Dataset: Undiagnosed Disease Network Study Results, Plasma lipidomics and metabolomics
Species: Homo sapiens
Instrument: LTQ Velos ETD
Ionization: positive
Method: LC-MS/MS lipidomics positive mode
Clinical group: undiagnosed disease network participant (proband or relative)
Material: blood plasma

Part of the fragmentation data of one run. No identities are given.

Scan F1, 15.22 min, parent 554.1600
strong (>30%): 505.0786 537.0367
medium (5-30%): 504.3528 521.0635
weak (<5%): 237.0451 239.1418 522.1588 535.8638 538.2242

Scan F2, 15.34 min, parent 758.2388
strong (>30%): 149.0447 297.0456 355.0699 460.9512 475.0034
medium (5-30%): 184.0731 221.0845 281.0508 341.0173 415.0364

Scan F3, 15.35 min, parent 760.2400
strong (>30%): 184.0732
medium (5-30%): 149.0448 221.0849 297.0459 298.0448 299.0418 355.0699 357.0681 462.9490 477.0035

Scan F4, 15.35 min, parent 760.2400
strong (>30%): 639.0490 655.0606
medium (5-30%): 184.0657 417.0042 561.0648 563.0719 581.0026 637.0969 638.1449 654.1818

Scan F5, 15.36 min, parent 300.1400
strong (>30%): 241.0735 282.3080 283.1585
medium (5-30%): 123.8422 209.8720 236.2628 240.1088 254.7724 256.3168 264.1781

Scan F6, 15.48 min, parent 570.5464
strong (>30%): 225.1073 272.2246
medium (5-30%): 135.0626 137.0128 254.2170 271.1802 328.2582 496.3848 553.3419
weak (<5%): 207.1134

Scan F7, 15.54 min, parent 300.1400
strong (>30%): 282.2634 283.2199
medium (5-30%): 138.0713 171.1941 172.1678 175.1195 212.2042 240.8167 258.0755 266.1958

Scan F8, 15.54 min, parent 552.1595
strong (>30%): 281.0516 299.0622 415.0375
medium (5-30%): 147.0659 149.0451 221.0848 237.0798 341.0182 359.0292 503.1083

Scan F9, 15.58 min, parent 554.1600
strong (>30%): 149.0449 281.0513 282.0515 283.0485 299.0620 301.0593 417.0348 505.1060
medium (5-30%): 300.0619 343.0161

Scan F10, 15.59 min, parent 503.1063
strong (>30%): 149.0449 281.0513 299.0619 344.9767 415.0371
medium (5-30%): 147.0657 221.0845 326.9661 341.0179 359.0288

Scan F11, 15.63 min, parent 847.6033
strong (>30%): 222.0004 545.5907 703.5234 746.5151 762.4797 787.5563 788.5063 811.3604 829.4770
medium (5-30%): 815.4913

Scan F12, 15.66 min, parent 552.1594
strong (>30%): 149.0449 281.0513 299.0617 415.0370
medium (5-30%): 147.0655 221.0846 341.0179 344.9765 359.0289 503.1078

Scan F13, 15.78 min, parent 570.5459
strong (>30%): 225.0908 272.1728
medium (5-30%): 134.9542 148.9928 254.1787 328.2875 371.2120 496.4012 514.2827 553.2986

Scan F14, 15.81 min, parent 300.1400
strong (>30%): 282.1648 283.1311
medium (5-30%): 110.0172 123.0339 221.1035 241.1219 247.2365 258.0474
weak (<5%): 155.9634 167.9774

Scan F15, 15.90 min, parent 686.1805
strong (>30%): 223.0638 281.0511 299.0616 355.0699
medium (5-30%): 225.0429 266.9990 285.0096 341.0176 359.0286 429.0885

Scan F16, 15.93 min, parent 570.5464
strong (>30%): 225.1278 272.2921
medium (5-30%): 123.0509 135.0038 137.1606 149.0859 254.2751 271.1850 328.2838 496.4760

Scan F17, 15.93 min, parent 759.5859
strong (>30%): 281.1151 699.6163 700.4690 701.4704 729.7271 741.5968
medium (5-30%): 503.2062 504.0740 570.5349 742.5271

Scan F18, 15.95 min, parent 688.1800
strong (>30%): 184.0731 223.0638 225.0552 281.0511 283.0482 299.0609 355.0699 356.0700 357.0672
medium (5-30%): 282.0522

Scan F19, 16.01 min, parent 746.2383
strong (>30%): 163.0605 237.0795 341.0175 355.0701
medium (5-30%): 221.0843 281.0512 311.0979 327.0931 359.0286 429.0884

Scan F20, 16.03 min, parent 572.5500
strong (>30%): 225.1838 226.1819 272.2586 273.2717
medium (5-30%): 135.0678 254.2695 255.2788 274.2698 329.3029 497.4919

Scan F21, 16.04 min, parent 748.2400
strong (>30%): 184.0733 237.0794
medium (5-30%): 163.0604 179.0290 221.0844 238.0804 239.0769 281.0510 355.0694 357.0686

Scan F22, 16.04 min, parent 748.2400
strong (>30%): 699.1270
medium (5-30%): 183.9793 236.9942 429.0096 430.0779 431.0008 570.4269 652.8498 698.4711
weak (<5%): 238.9976

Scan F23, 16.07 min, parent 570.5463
strong (>30%): 225.1378 272.2247
medium (5-30%): 135.0453 137.0231 207.1055 254.2184 271.2214 328.3216 496.5697 553.3123

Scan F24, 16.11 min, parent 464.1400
strong (>30%): 343.0152 361.0261 431.0868
medium (5-30%): 147.0649 149.0448 151.0412 341.0192 342.0196 359.0289 360.0295

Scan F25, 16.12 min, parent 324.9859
strong (>30%): 307.2483
medium (5-30%): 167.2101 170.8443 235.2408 237.1865 260.1841 265.1407 267.1520 306.2768 308.3674

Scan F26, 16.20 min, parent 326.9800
strong (>30%): 326.9843
weak (<5%): 310.9623 311.9606

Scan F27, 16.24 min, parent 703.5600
strong (>30%): 183.9998 185.0200
medium (5-30%): 186.0166 684.4927 685.5501

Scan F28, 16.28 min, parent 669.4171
strong (>30%): 611.4556
medium (5-30%): 544.5253 545.5313 610.6857 651.7067
weak (<5%): 534.6218 535.3826 539.3718 593.3737 609.3760

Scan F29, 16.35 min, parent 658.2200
strong (>30%): 237.0798 238.0804 239.0766
medium (5-30%): 163.0607 311.0985
weak (<5%): 312.0994 313.0957

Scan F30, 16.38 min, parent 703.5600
strong (>30%): 184.0209
medium (5-30%): 185.0253 186.0305 685.5238
weak (<5%): 684.6333

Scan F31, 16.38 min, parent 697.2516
strong (>30%): 516.4872 638.4756
medium (5-30%): 517.5554 534.3757 535.4739 679.6180
weak (<5%): 514.5610 678.6702 680.4505 689.0115

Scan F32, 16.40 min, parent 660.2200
strong (>30%): 237.0795 238.0800 239.0760
medium (5-30%): 163.0605 240.0770 241.0720 313.0956
weak (<5%): 165.0570 311.0981 312.1001

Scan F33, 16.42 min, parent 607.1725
strong (>30%): 163.0606 237.0796 281.0513
medium (5-30%): 149.0449 181.0712 207.0323 221.0845 225.0431 299.0619 311.0982

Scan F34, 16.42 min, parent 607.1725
strong (>30%): 162.9458 236.9774 311.0021 384.9995
medium (5-30%): 132.9050 148.9106 180.9714 280.9367
weak (<5%): 206.9177 428.9785

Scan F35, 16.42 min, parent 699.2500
strong (>30%): 184.0294 400.9999 611.2545 612.3444 639.3069 640.4567 681.4610
medium (5-30%): 497.3496 507.3406 577.8466

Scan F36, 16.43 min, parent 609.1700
strong (>30%): 163.0606 237.0795
medium (5-30%): 149.0448 164.0595 165.0571 181.0712 225.0431 239.0764 281.0514 283.0485

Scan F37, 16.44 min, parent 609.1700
strong (>30%): 162.9832 237.0548 238.0838 239.1011 311.1029 313.0974 385.1116 387.0843
medium (5-30%): 165.0362 312.0641

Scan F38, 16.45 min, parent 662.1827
strong (>30%): 613.0583
medium (5-30%): 239.0886 612.1068
weak (<5%): 237.0346 237.9780 240.0786 241.0797 610.9986

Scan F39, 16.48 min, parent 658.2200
strong (>30%): 237.0794 239.0759
medium (5-30%): 163.0604 238.0801
weak (<5%): 311.0977 312.0997 313.0956

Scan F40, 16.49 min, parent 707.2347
strong (>30%): 648.4935
medium (5-30%): 184.1400 185.0369 595.3596 646.6055 647.5106 649.4211 651.3378 688.5433 689.6224

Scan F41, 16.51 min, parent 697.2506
strong (>30%): 517.4689 638.3307
medium (5-30%): 262.2813 516.4360 518.5550 534.5070 599.5347 621.1943 652.8395 679.5007

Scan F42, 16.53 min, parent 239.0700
strong (>30%): 133.0593 195.1122 221.1123
medium (5-30%): 113.0587 127.0255 132.0490 164.9946 180.9859 196.9148 222.1010

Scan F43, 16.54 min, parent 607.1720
strong (>30%): 163.0605 237.0794 281.0512
medium (5-30%): 149.0449 181.0711 221.0843 225.0430 299.0616 311.0979 341.0170

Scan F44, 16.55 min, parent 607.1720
strong (>30%): 163.0257 237.0625 311.1349 385.1171
medium (5-30%): 133.0489 149.0072 281.1516 355.0921
weak (<5%): 180.9464 207.0482

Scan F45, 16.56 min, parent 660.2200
strong (>30%): 237.0793 238.0801 239.0758
medium (5-30%): 163.0604 240.0767 241.0721 313.0954
weak (<5%): 165.0571 311.0986 314.0952

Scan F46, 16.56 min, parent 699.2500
strong (>30%): 355.0403 356.0498 372.3199 578.0409 637.4678 639.4111 640.4521
medium (5-30%): 576.0950 596.0936 681.4326

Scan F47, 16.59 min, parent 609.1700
strong (>30%): 163.0605 237.0794
medium (5-30%): 149.0448 165.0569 181.0712 225.0424 238.0799 239.0763 281.0512 283.0489

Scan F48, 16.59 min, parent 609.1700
strong (>30%): 162.9768 237.0155 238.1067 239.0349 311.0234 312.0582 313.0769 385.0843 386.0484 387.0655

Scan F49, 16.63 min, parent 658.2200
strong (>30%): 237.0794 239.0759
medium (5-30%): 163.0607 238.0800 311.0981
weak (<5%): 312.0991 313.0949

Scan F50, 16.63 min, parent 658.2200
strong (>30%): 609.1284
medium (5-30%): 237.1501 608.4743
weak (<5%): 238.0556 239.1057

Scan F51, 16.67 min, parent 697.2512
strong (>30%): 638.3491
medium (5-30%): 291.0885 355.0969 356.0361 371.0643 516.4362 578.1868 678.9113 679.6231 680.3632

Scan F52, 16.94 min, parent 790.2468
strong (>30%): 237.0794 281.0511 341.0175 355.0699 359.0285
medium (5-30%): 149.0447 184.0733 285.0097 299.0618 429.0882

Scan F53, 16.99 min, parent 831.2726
strong (>30%): 184.1016 489.0863 711.1404 726.8898
medium (5-30%): 267.0731 281.1559 311.1730 488.4091 623.0776 741.1134

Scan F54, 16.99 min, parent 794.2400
strong (>30%): 184.0225 744.9672
medium (5-30%): 185.0375 283.1163 430.1168 431.1745 505.0689 506.0872 507.0845 759.1673

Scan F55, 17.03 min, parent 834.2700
strong (>30%): 184.0979 490.2598 491.2126 713.2991 729.0787 774.5620
medium (5-30%): 354.9931 355.9773 489.1230 816.6922

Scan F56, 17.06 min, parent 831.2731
strong (>30%): 184.0021 506.4573
medium (5-30%): 184.9506 250.2548 488.4357 489.4951 507.6057 770.8788 771.5135 772.5360

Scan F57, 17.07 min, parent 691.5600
strong (>30%): 184.0732
medium (5-30%): 185.0768 186.0776
weak (<5%): 124.9997

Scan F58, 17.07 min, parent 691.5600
strong (>30%): 183.9960
medium (5-30%): 184.9956 186.0848 673.4985
weak (<5%): 593.4637 672.5313

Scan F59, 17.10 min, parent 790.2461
strong (>30%): 184.0732 237.0793 281.0512 341.0177 355.0697
medium (5-30%): 149.0448 266.9994 285.0097 299.0618 359.0284

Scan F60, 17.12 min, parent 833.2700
strong (>30%): 184.0730
medium (5-30%): 149.0418 185.0759 261.8503 355.0692 474.7208 681.5303 685.0928 685.5312 719.9484

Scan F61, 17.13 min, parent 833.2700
strong (>30%): 184.0212 564.0605 579.1301 580.1138 635.1541 636.1939 712.1083 727.9749 773.5963
medium (5-30%): 774.5142

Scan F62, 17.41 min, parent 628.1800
strong (>30%): 355.0698 356.0702 357.0672
medium (5-30%): 221.0842 237.0792 239.0770 281.0508 341.3048 417.0350 491.0535

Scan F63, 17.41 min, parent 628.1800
strong (>30%): 237.0272 239.0365 341.2518 355.0120 356.0233 357.0067 579.0430 610.9817
medium (5-30%): 238.0400 595.0167

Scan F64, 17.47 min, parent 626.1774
strong (>30%): 355.0697
medium (5-30%): 221.0843 237.0793 281.0511 285.0097 299.0615 400.9843 415.0366
weak (<5%): 149.0447 239.0950

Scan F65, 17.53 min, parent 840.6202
strong (>30%): 781.3839 782.4998
medium (5-30%): 655.5729 657.3460 804.5400 840.6108
weak (<5%): 502.3085 529.2239 700.2707 828.2220

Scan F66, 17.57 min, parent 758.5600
strong (>30%): 183.9772
medium (5-30%): 184.9796 185.9780

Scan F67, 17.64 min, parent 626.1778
strong (>30%): 355.0701
medium (5-30%): 163.0606 221.0845 237.0795 281.0513 285.0097 299.0618 371.0652 400.9845 415.0370

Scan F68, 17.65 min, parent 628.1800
strong (>30%): 355.0700 356.0704 357.0676
medium (5-30%): 149.0449 221.0844 237.0794 239.0772 281.0510 402.9825 417.0351

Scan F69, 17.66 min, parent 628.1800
strong (>30%): 237.0428 239.0350 355.0138 356.0257 357.0194 578.8367 595.0375 610.9843
medium (5-30%): 238.0330 341.2681

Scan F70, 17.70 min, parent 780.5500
strong (>30%): 184.0284 720.4745 721.4317
medium (5-30%): 596.4371 597.4372 719.5867
weak (<5%): 496.3661 595.4830 600.5516

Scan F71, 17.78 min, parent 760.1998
strong (>30%): 184.0731 185.0768 355.0697
medium (5-30%): 186.0775 223.0636 225.0428 281.0510 285.0094 299.0613 619.4686

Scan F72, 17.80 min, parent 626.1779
strong (>30%): 355.0699
medium (5-30%): 163.0605 221.0844 237.0794 281.0512 285.0096 299.0617 371.0649 400.9843 415.0367

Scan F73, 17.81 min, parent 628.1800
strong (>30%): 355.0699 356.0703 357.0674
medium (5-30%): 163.0603 221.0842 237.0795 239.0771 281.0505 283.0486 417.0351

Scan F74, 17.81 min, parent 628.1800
strong (>30%): 237.0136 239.0079 354.9810 356.0265 356.9948 579.0082 595.0164 610.9656
medium (5-30%): 238.0095 341.3036

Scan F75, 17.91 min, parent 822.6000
strong (>30%): 184.0083 773.0905
medium (5-30%): 504.0898 505.0602 763.4588
weak (<5%): 237.0876 431.0467 503.1736 727.1055 771.7633

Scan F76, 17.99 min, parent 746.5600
strong (>30%): 184.0245
medium (5-30%): 185.0322 186.0211 362.2065 385.2736 622.4922 728.4534
weak (<5%): 729.4922

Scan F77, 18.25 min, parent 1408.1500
strong (>30%): 703.5551 704.5460 886.5841 887.6224
medium (5-30%): 705.5423 888.5922
weak (<5%): 685.5807 686.5234 717.6141 718.5770

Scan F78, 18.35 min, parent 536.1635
strong (>30%): 149.0449 281.0514 299.0619 415.0372
medium (5-30%): 147.0658 221.0846 326.9662 341.0180 344.9768 359.0290

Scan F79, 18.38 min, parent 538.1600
strong (>30%): 149.0447 281.0509 282.0513 283.0482 299.0612 301.0589 417.0345
medium (5-30%): 147.0655 300.0621 346.9737

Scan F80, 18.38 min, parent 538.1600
strong (>30%): 504.9686 521.0724
medium (5-30%): 281.0052 282.0122 282.9914 520.4548
weak (<5%): 298.9698 300.9532

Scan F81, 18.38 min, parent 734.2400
strong (>30%): 184.0529 685.1656
medium (5-30%): 185.0226 239.0475 684.3462
weak (<5%): 237.0811 238.0819 683.4666

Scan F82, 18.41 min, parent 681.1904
strong (>30%): 237.0328
medium (5-30%): 162.9864 207.1034 311.0617 385.0832 459.0619
weak (<5%): 223.0892 281.1288 429.0264

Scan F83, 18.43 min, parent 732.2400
strong (>30%): 184.0731 237.0793
medium (5-30%): 238.0799 239.0758
weak (<5%): 163.0604 311.0973 313.0964

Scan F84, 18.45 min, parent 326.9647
strong (>30%): 89.0473 212.1741 265.2507 267.7238 282.1850 308.1700 309.2555
medium (5-30%): 211.1894

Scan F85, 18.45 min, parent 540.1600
strong (>30%): 507.0361 523.0375
medium (5-30%): 283.0267 285.1315
weak (<5%): 281.0412 282.0467 284.0655 301.1128 505.9011

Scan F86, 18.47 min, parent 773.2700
strong (>30%): 184.0198 185.1771 713.5525
medium (5-30%): 186.2011 388.3008 389.3083 529.0674 649.5582 714.5485 755.6264

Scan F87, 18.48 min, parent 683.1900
strong (>30%): 236.9820 238.0061 238.9695
medium (5-30%): 162.9626 311.0604 313.0555 385.0306 387.0150 461.0602 542.3984

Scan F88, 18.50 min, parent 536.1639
strong (>30%): 149.0448 281.0511 299.0616 415.0368
medium (5-30%): 147.0656 221.0844 223.0637 326.9659 341.0176 344.9764

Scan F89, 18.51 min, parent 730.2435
strong (>30%): 681.1274
medium (5-30%): 184.0311 237.0830
weak (<5%): 311.0854

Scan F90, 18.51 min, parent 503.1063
strong (>30%): 147.0656 149.0448 281.0511 299.0616 344.9764 415.0370
medium (5-30%): 221.0843 326.9658 341.0176 359.0286

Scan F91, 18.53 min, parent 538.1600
strong (>30%): 149.0447 281.0508 282.0516 283.0482 299.0613 301.0587 417.0343
medium (5-30%): 147.0658 300.0617 343.0154

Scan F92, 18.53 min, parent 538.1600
strong (>30%): 504.9553 520.9781
medium (5-30%): 280.9729 282.9692
weak (<5%): 281.9668 298.9440 300.9669 519.4534

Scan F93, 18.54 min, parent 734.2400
strong (>30%): 184.0730
medium (5-30%): 185.0767 237.0792 238.0797 239.0756
weak (<5%): 186.0772 240.0768 241.0715

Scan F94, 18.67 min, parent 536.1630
strong (>30%): 149.0448 281.0511 299.0616 415.0370
medium (5-30%): 147.0656 221.0843 326.9658 341.0177 344.9764 359.0288

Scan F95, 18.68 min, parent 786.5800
strong (>30%): 184.0732 185.0768 186.0776
medium (5-30%): 187.0812 645.4852
weak (<5%): 124.9997

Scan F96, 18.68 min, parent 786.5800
strong (>30%): 184.0284 185.0443 186.0381
medium (5-30%): 187.0451 645.4739 743.4583
weak (<5%): 663.5342

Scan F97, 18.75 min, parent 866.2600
strong (>30%): 355.0549 356.0323 357.0650 816.4991 817.1574 831.1369
medium (5-30%): 431.0141 503.0915 504.0389 505.0488

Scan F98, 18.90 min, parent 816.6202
strong (>30%): 631.6655 758.4888
medium (5-30%): 183.9757 675.5439 687.9490 757.4360
weak (<5%): 415.2857 502.3904 576.9075 798.8395

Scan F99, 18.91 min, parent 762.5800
strong (>30%): 184.0732 185.0768 186.0776
medium (5-30%): 187.0812
weak (<5%): 124.9997

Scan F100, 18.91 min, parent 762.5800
strong (>30%): 184.0262 184.9996 186.0068
medium (5-30%): 187.0108
weak (<5%): 187.9934

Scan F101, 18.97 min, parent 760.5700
strong (>30%): 184.0481
medium (5-30%): 185.0506 186.0293

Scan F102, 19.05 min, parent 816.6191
strong (>30%): 631.6546 675.4102 758.5703
medium (5-30%): 184.0564 502.3479 503.4782 504.4249 663.9728 676.0693 757.7210

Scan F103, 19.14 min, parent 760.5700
strong (>30%): 184.0592 185.0012
medium (5-30%): 186.0380

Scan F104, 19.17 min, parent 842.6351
strong (>30%): 146.9817 659.5003
medium (5-30%): 184.0730 637.5182 783.4926
weak (<5%): 455.2529 467.0607 513.2378

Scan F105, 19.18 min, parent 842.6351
strong (>30%): 783.4670
medium (5-30%): 659.5858 784.5414
weak (<5%): 657.5570

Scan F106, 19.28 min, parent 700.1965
strong (>30%): 237.0795 341.0179 355.0703 359.0288 429.0888
medium (5-30%): 149.0449 163.0605 221.0845 225.0430 281.0514

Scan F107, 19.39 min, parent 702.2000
strong (>30%): 237.0792 239.0760 343.0154
medium (5-30%): 238.0798 341.0169 355.0693 357.0675 359.0288 361.0259 431.0862

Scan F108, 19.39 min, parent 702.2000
strong (>30%): 237.0141 237.9984 239.0221 431.0090
medium (5-30%): 311.0761 313.0661 429.0483 429.9984 653.0165 669.0150

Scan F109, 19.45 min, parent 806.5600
strong (>30%): 146.9818 623.5010 747.4932 806.5666
medium (5-30%): 184.0732 601.5194
weak (<5%): 491.2546

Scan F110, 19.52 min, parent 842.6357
strong (>30%): 783.4605 784.5318
medium (5-30%): 184.0069 550.2516 782.6293
weak (<5%): 657.5474 659.5359 701.0163 701.6572 785.1495

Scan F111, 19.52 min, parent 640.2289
strong (>30%): 237.0587
medium (5-30%): 311.1049 371.0644 385.0381
weak (<5%): 207.1075 355.0328 459.2055 519.1740

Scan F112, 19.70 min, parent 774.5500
strong (>30%): 184.0733 385.2737
medium (5-30%): 185.0769 292.3000 390.2768
weak (<5%): 93.0696 119.0854 124.9998 131.0856 186.0777

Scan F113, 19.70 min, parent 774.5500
strong (>30%): 385.2268 390.2072
medium (5-30%): 184.0063 756.4828
weak (<5%): 185.0155 633.4276

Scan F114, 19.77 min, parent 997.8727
strong (>30%): 603.6036 835.6942 885.7230 912.4838 921.6098 939.8392
medium (5-30%): 744.5171 831.0312 859.7297 979.8145

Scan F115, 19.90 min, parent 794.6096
strong (>30%): 183.9964 735.3859
medium (5-30%): 611.4453

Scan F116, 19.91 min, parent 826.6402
strong (>30%): 184.0250 603.4204 766.7943 767.5248 768.5779
medium (5-30%): 462.2952 464.4455 641.6278 794.6296 808.6541

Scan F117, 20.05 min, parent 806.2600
strong (>30%): 237.0795
medium (5-30%): 184.0733 238.0800 239.0759 311.0980
weak (<5%): 163.0604 223.0637 312.0993 313.0954 623.5004

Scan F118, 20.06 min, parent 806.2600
strong (>30%): 757.0825
medium (5-30%): 236.9716 237.9781 239.0045 755.6047 756.3558
weak (<5%): 311.0350 535.0556 747.4021
